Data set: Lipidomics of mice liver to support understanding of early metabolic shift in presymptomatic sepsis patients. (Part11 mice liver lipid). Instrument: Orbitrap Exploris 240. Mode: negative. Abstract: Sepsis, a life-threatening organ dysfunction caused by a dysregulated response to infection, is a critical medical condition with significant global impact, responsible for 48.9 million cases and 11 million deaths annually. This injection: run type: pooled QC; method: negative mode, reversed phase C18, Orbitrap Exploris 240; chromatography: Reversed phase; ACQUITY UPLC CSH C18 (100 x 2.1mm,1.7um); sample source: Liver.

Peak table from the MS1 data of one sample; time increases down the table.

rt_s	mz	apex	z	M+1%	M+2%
64	547.073	1.9e5	-	-	-
64	475.071	1.9e5	-	-	-
64	682.232	1.7e5	-	-	-
64	519.079	1.6e5	-	-	-
64	571.054	1.6e5	-	-	-
64	762.275	1.6e5	1	38	-
64	203.082	1.5e5	-	-	-
64	203.074	1.4e5	-	-	-
64	544.997	1.3e5	-	-	-
64	470.020	1.0e5	-	-	-
64	534.968	9.0e4	-	-	-
64	504.309	8.6e4	-	-	-
64	615.350	8.4e4	-	-	-
64	700.304	8.2e4	-	-	-
64	519.995	7.4e4	-	-	-
64	824.246	7.4e4	-	-	-
65	568.265	4.6e5	1	41	-
65	698.224	3.4e5	-	-	-
65	616.247	2.9e5	-	-	-
65	319.228	2.4e5	-	-	-
65	616.325	1.5e5	-	-	-
65	517.968	1.2e5	-	-	-
65	714.194	9.3e4	-	-	-
66	306.937	1.6e5	-	-	-
66	760.194	1.3e5	-	-	-
66	636.254	1.2e5	-	-	-
66	766.210	1.1e5	-	-	-
66	450.262	1.0e5	-	-	-
66	598.246	1.0e5	-	-	-
66	828.182	1.0e5	-	-	-
66	221.155	9.8e4	-	-	-
66	558.237	8.7e4	-	-	-
66	339.200	2.5e5	1	31	-
66	535.019	1.6e5	-	-	-
68	526.293	1.3e5	-	-	-
68	533.058	1.0e5	1	34	-
68	498.320	1.1e5	-	-	-
70	609.039	1.7e5	1	42	22
70	590.346	3.6e5	1	27	-
74	502.293	8.5e4	-	-	-
74	526.294	9.0e4	1	37	-
75	608.318	7.3e4	-	-	-
76	507.975	1.6e5	1	32	55
76	283.031	1.0e5	-	-	-
76	497.946	7.9e4	-	-	-
77	473.282	9.6e4	1	36	-
78	550.351	1.0e5	-	-	-
80	460.283	4.4e5	1	27	-
80	274.960	8.7e4	-	-	-
80	696.303	8.3e4	-	-	-
80	533.059	4.5e5	1	42	24
80	480.309	2.9e5	1	21	-
80	521.991	2.7e5	1	39	55
80	228.960	2.4e5	-	-	-
80	204.974	2.3e5	-	-	-
80	373.045	1.5e5	-	-	-
80	271.007	1.4e5	-	-	-
80	579.063	1.4e5	-	-	-
80	551.983	1.2e5	-	-	-
80	868.233	1.0e5	1	47	-
80	499.072	1.0e5	-	-	-
80	313.054	8.8e4	-	-	-
80	465.247	8.5e4	-	-	-
80	222.985	7.7e4	-	-	-
81	341.049	4.7e5	-	-	-
81	417.135	4.1e5	1	27	-
81	738.276	3.1e5	1	30	-
81	297.047	3.1e5	1	22	18
81	346.018	3.0e5	-	-	-
81	530.301	1.9e5	1	21	35
81	592.292	1.8e5	1	31	-
81	254.957	1.7e5	-	-	-
81	676.305	1.7e5	1	27	-
81	252.997	1.7e5	-	-	-
81	806.263	1.7e5	1	25	-
81	532.020	1.6e5	1	35	18
81	800.246	1.3e5	1	29	-
81	656.300	1.3e5	-	-	-
81	563.069	1.2e5	-	-	-
81	511.962	1.1e5	1	37	68
81	1035.663	1.0e5	-	-	-
81	557.321	9.5e4	-	-	-
81	208.977	8.9e4	-	-	-
81	598.289	8.5e4	-	-	-
82	221.842	2.4e5	-	-	-
82	528.310	9.0e4	-	-	-
83	581.957	1.1e5	-	-	-
83	225.008	8.5e4	-	-	-
83	583.955	7.7e4	-	-	-
84	582.235	1.9e5	1	34	-
84	520.265	1.9e5	1	19	-
84	447.064	1.2e5	-	-	-
84	703.348	1.0e5	-	-	-
84	634.334	8.6e4	-	-	-
84	650.223	8.0e4	-	-	-
84	257.955	7.4e4	-	-	-
85	976.150	3.8e5	1	82	84
85	549.090	3.3e5	1	48	98
85	593.097	3.0e5	1	36	31
85	203.087	2.8e5	-	-	-
